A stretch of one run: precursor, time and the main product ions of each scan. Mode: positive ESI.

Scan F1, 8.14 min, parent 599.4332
s, above 50% of base peak | 337.205
m, 10-50% | 355.215, 338.207, 319.194
w, below 10% | 580.367, 509.273, 484.014, 471.036, 463.998, 356.228, 339.208, 337.293, 327.233, 321.229, 320.196, 299.061, 266.912, 256.921, 255.061, 246.242, 184.076, 103.050

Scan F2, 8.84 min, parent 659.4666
s, above 50% of base peak | 184.074
m, 10-50% | 389.253, 185.079, 136.061, 124.999
w, below 10% | 604.878, 563.364, 505.344, 504.330, 486.709, 448.296, 441.310, 413.776, 337.108, 333.801, 303.070, 239.017, 215.024, 207.992, 184.890, 166.984, 119.048

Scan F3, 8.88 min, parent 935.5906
s, above 50% of base peak | 305.981
m, 10-50% | 935.586, 306.981
w, below 10% | 919.991, 833.662, 812.576, 758.599, 733.970, 618.088, 371.153, 335.063, 307.988, 284.995, 284.003, 206.084, 184.069

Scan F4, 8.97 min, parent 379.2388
s, above 50% of base peak | 251.083
m, 10-50% | 308.151, 252.084
w, below 10% | 379.236, 321.158, 318.175, 309.159, 308.328, 291.142, 290.141, 263.119, 262.121, 261.077, 254.124, 253.086, 249.086, 238.066, 235.870, 234.147, 219.128, 184.078, 133.975

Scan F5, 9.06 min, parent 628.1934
s, above 50% of base peak | 355.073
m, 10-50% | 375.075, 373.087, 371.102, 359.026, 357.072, 356.069, 303.018, 299.061, 286.017, 285.014, 281.049, 225.039, 224.068, 223.064, 207.036, 167.052
w, below 10% | 625.037, 361.038, 325.995, 209.010, 190.996

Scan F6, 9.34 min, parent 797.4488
s, above 50% of base peak | 305.983, 184.074
m, 10-50% | 797.441
w, below 10% | 701.405, 679.534, 659.608, 620.457, 580.533, 554.367, 493.235, 435.116, 324.001, 307.983, 306.977, 303.997, 289.980, 286.076, 262.258, 139.180, 104.109, 97.065, 86.103

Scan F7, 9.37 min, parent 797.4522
s, above 50% of base peak | 305.982, 184.073
m, 10-50% | 797.448, 795.457, 307.986, 306.979, 104.109
w, below 10% | 794.518, 659.600, 579.267, 521.455, 487.016, 307.010, 243.197, 197.046, 105.112, 95.086

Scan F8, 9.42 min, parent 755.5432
s, above 50% of base peak | 184.072
m, 10-50% | 737.515, 692.187, 563.378, 561.373, 534.182, 505.345, 449.297, 447.304, 389.259, 371.223, 338.276, 233.179, 179.152, 159.136, 157.118, 119.083, 111.118, 109.034, 107.087
w, below 10% | 426.329, 331.206

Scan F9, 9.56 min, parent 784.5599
s, above 50% of base peak | 184.074
w, below 10% | 738.496, 680.467, 679.448, 621.421, 603.534, 601.520, 563.374, 505.328, 447.304, 389.248, 313.206, 255.158, 233.180, 185.079, 184.142, 184.122, 175.150, 175.131, 125.001, 117.093, 99.079

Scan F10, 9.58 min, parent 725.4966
s, above 50% of base peak | 533.327
m, 10-50% | 707.468, 626.522, 591.374, 475.293, 417.242, 359.205, 341.190, 319.210, 262.250, 255.163, 252.237, 233.173, 203.127, 197.115, 184.080, 180.119, 175.138, 173.117, 157.123, 117.091, 87.045

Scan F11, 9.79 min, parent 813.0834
s, above 50% of base peak | 184.074
m, 10-50% | 737.512, 679.466, 563.377, 505.337, 447.293, 233.172, 157.122, 125.003
w, below 10% | 796.564, 795.540, 738.501, 621.426, 506.359, 449.292, 448.301, 389.253, 371.241, 313.197, 255.158, 175.143, 117.090

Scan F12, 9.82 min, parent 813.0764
s, above 50% of base peak | 184.074
m, 10-50% | 679.463, 621.427, 563.372, 447.290, 445.270, 389.249, 233.178, 175.134
w, below 10% | 737.507, 735.478, 564.382, 546.382, 505.339, 494.419, 448.287, 429.279, 255.151, 185.076, 176.151, 157.123, 132.088

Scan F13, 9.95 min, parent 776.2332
s, above 50% of base peak | 359.029, 355.070, 299.062
m, 10-50% | 429.087, 373.080, 371.100, 360.029, 357.072, 356.070, 341.015, 303.027, 300.061, 298.085, 297.084, 286.011, 285.010, 281.048, 225.045, 223.063, 167.055
w, below 10% | 358.063, 267.001

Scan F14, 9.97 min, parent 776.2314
s, above 50% of base peak | 355.069, 299.061
m, 10-50% | 429.086, 371.107, 360.027, 359.028, 356.072, 341.022, 303.016, 300.066, 297.079, 285.009, 281.050, 223.062
w, below 10% | 445.126, 430.087, 287.009, 286.015, 267.996, 225.047, 224.063, 167.058

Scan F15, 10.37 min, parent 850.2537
s, above 50% of base peak | 355.069
m, 10-50% | 445.118, 429.093, 373.082, 371.100, 360.026, 359.025, 357.065, 356.069, 341.022, 301.060, 300.059, 299.061, 285.010, 281.050, 225.046, 223.065
w, below 10% | 372.098, 361.030, 303.028, 286.006, 268.976

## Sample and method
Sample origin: Homo sapiens
Mass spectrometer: maXis
This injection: method: positive ESI, C18 RP-UPLC, maXis Impact, 5 uL injection; extract: methanol-water (4:1); clinical group: healthy; material: breast milk
Tags: breast milk, GNPS, SEED CMI
